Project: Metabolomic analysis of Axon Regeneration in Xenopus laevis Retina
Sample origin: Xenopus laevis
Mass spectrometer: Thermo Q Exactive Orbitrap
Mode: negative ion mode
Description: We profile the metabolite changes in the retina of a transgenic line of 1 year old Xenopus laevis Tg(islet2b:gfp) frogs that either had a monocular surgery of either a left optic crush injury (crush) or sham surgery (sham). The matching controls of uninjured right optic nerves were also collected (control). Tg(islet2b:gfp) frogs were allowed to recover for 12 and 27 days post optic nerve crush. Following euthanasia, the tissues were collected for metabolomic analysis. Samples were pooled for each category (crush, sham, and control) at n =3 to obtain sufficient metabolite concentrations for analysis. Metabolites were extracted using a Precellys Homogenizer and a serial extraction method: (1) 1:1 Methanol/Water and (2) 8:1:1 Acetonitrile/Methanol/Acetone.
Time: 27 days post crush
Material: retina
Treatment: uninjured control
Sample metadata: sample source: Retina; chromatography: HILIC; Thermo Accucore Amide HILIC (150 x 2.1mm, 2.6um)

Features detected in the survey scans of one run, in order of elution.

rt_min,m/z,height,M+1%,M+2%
2.61,231.932,1.5e4,-,-
2.63,193.815,1.3e5,-,-
2.63,144.991,7.3e4,-,-
2.63,68.994,6.7e4,-,-
2.63,194.988,5.5e4,-,-
2.63,344.979,5.2e4,-,-
2.63,259.001,1.8e4,-,-
2.63,312.973,1.6e4,-,-
2.63,208.987,1.4e4,-,-
2.63,213.982,1.3e4,-,-
2.63,226.978,8.0e3,-,-
2.63,130.992,7.3e3,-,-
2.65,190.928,1.4e5,-,-
2.65,172.090,9.0e4,-,-
2.65,178.880,3.7e4,-,-
2.65,172.093,2.1e4,-,-
2.65,218.099,1.2e4,-,-
2.65,202.802,8.6e3,-,-
2.66,172.083,1.5e5,-,-
2.66,84.950,1.1e5,-,-
2.66,255.822,7.5e4,-,-
2.66,257.819,7.4e4,-,-
2.66,107.993,5.9e4,-,-
2.66,105.018,4.4e4,-,-
2.66,219.091,3.3e4,17,-
2.66,264.136,3.1e4,-,-
2.66,172.081,3.1e4,-,-
2.66,197.803,2.4e4,-,-
2.66,218.088,2.2e4,-,-
2.66,259.816,2.2e4,-,-
2.66,248.961,1.9e4,-,-
2.66,135.075,1.9e4,-,-
2.66,102.956,1.7e4,-,-
2.66,261.144,1.4e4,-,-
2.66,158.072,1.1e4,-,-
2.66,220.098,9.9e3,-,-
2.66,179.902,8.6e3,-,-
2.66,197.802,8.2e3,-,-
2.66,791.544,7.8e3,-,-
2.66,204.944,6.2e3,-,-
2.66,144.056,5.8e3,-,-
2.66,116.034,5.7e3,-,-
2.66,133.040,5.7e3,-,-
2.68,82.971,1.4e5,-,-
2.68,153.991,1.8e4,-,-
2.68,362.970,1.3e4,-,-
2.68,762.509,6.8e3,-,-
2.70,172.110,3.3e4,-,-
2.70,172.027,2.5e4,-,-
2.70,218.089,1.4e4,-,-
2.70,115.003,1.1e4,-,-
2.70,227.130,9.3e3,-,-
2.70,195.816,9.0e3,-,-
2.70,137.023,8.9e3,-,-
2.70,268.182,8.2e3,-,-
2.70,218.130,7.8e3,-,-
2.70,221.852,7.7e3,-,-
2.70,789.438,6.8e3,-,-
2.70,137.035,6.2e3,-,-
2.70,215.132,6.1e3,-,-
2.70,145.949,6.0e3,-,-
2.70,150.002,5.9e3,-,-
2.72,135.030,9.7e4,-,-
2.72,181.036,2.0e4,-,-
2.72,135.019,1.3e4,-,-
2.72,131.989,6.5e3,-,-
2.73,193.815,1.9e5,-,-
2.73,164.835,1.4e5,-,-
2.73,391.189,1.2e5,21,-
2.73,156.056,1.2e5,-,-
2.73,148.007,1.1e5,-,-
2.73,345.184,8.9e4,-,-
2.73,260.141,8.7e4,-,-
2.73,232.109,8.0e4,11,-
2.73,246.125,7.5e4,-,-
2.73,139.001,6.0e4,-,-
2.73,381.160,5.9e4,21,-
2.73,135.970,5.2e4,-,-
2.73,200.805,4.5e4,-,-
2.73,203.799,3.8e4,-,-
2.73,206.013,3.4e4,-,-
2.73,300.097,2.8e4,-,-
2.73,160.843,2.6e4,-,-
2.73,231.071,2.4e4,-,-
2.73,250.112,2.3e4,-,-
2.73,110.999,1.8e4,-,-
2.73,287.152,1.7e4,-,-
2.73,790.541,1.7e4,-,-
2.73,162.902,1.7e4,-,-
2.73,131.035,1.5e4,-,-
2.73,433.236,1.3e4,-,-
2.73,298.097,1.3e4,-,-
2.73,197.814,1.1e4,-,-
2.73,284.081,1.0e4,-,-
2.73,117.020,1.0e4,-,-
2.73,138.019,8.8e3,-,-
2.73,219.855,8.3e3,-,-
2.73,405.205,8.1e3,-,-
2.73,162.835,8.1e3,-,-
2.73,384.161,7.0e3,-,-
